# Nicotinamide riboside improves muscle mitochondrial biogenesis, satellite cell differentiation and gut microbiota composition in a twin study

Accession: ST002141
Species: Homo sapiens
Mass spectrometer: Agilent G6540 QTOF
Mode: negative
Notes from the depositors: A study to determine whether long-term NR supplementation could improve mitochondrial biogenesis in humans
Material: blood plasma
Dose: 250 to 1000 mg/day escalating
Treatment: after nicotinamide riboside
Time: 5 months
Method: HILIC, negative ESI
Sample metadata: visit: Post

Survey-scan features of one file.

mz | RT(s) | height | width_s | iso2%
434.997 | 408 | 9.3e2 | 16 | -
362.990 | 408 | 9.1e2 | 10 | -
382.996 | 408 | 9.1e2 | 25 | -
627.003 | 408 | 8.0e2 | 10 | -
681.008 | 408 | 8.1e2 | 10 | -
318.986 | 409 | 9.9e2 | 28 | -
638.996 | 409 | 8.2e2 | 19 | -
883.004 | 409 | 9.5e2 | 13 | -
455.001 | 409 | 8.1e2 | 12 | -
518.995 | 409 | 7.8e2 | 9 | -
338.993 | 410 | 1.0e3 | 7 | -
418.990 | 411 | 9.5e2 | 10 | -
292.986 | 411 | 9.0e2 | 6 | -
334.991 | 411 | 8.0e2 | 12 | -
505.004 | 411 | 7.9e2 | 4 | -
256.988 | 411 | 7.9e2 | 4 | -
324.993 | 411 | 1.0e3 | 28 | -
548.995 | 411 | 9.8e2 | 23 | -
406.995 | 412 | 1.1e3 | 48 | -
391.001 | 412 | 1.0e3 | 4 | -
342.987 | 412 | 7.8e2 | 7 | -
551.001 | 413 | 9.9e2 | 12 | -
350.991 | 413 | 9.5e2 | 7 | -
572.992 | 413 | 9.5e2 | 6 | -
294.983 | 413 | 8.8e2 | 6 | -
396.993 | 413 | 8.8e2 | 9 | -
368.997 | 413 | 8.1e2 | 4 | -
540.995 | 414 | 1.0e3 | 16 | -
530.999 | 414 | 9.1e2 | 34 | -
605.000 | 414 | 8.7e2 | 22 | -
456.995 | 414 | 8.3e2 | 26 | -
300.991 | 414 | 8.2e2 | 7 | -
382.989 | 414 | 8.2e2 | 6 | -
665.004 | 414 | 1.1e3 | 4 | -
506.993 | 414 | 9.2e2 | 22 | -
422.999 | 415 | 8.2e2 | 6 | -
382.998 | 415 | 8.1e2 | 13 | -
424.989 | 416 | 1.0e3 | 6 | -
432.997 | 416 | 9.5e2 | 50 | -
484.994 | 416 | 9.0e2 | 26 | -
